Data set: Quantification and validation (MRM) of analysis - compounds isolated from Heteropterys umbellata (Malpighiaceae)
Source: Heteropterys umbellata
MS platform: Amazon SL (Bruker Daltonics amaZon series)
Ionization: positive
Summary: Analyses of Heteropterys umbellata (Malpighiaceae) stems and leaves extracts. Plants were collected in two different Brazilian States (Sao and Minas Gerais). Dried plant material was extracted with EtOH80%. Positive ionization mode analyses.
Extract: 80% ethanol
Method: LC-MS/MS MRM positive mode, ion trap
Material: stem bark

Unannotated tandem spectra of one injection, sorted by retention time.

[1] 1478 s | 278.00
m/z | RA
--- | ---
275.40 | 8
276.10 | 88
276.29 | 10
278.00 | 100

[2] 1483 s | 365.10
m/z | RA
--- | ---
363.27 | 40
365.11 | 100

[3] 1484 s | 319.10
m/z | RA
--- | ---
316.87 | 100
317.10 | 40
319.01 | 81
319.13 | 14

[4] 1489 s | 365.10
m/z | RA
--- | ---
363.26 | 19
365.10 | 100

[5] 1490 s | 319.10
m/z | RA
--- | ---
316.88 | 100
317.11 | 34
319.10 | 79

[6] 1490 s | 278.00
m/z | RA
--- | ---
276.23 | 100
277.97 | 56

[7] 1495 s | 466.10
m/z | RA
--- | ---
464.34 | 31
466.09 | 100
466.32 | 8

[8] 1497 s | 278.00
m/z | RA
--- | ---
276.16 | 100
277.95 | 91

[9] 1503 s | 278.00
m/z | RA
--- | ---
276.07 | 100
276.49 | 12
277.96 | 78
278.21 | 48

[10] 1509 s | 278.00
m/z | RA
--- | ---
276.07 | 100
278.19 | 99

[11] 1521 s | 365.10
m/z | RA
--- | ---
363.94 | 43
365.15 | 100

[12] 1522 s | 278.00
m/z | RA
--- | ---
276.86 | 21
277.17 | 100
278.07 | 38
278.23 | 3
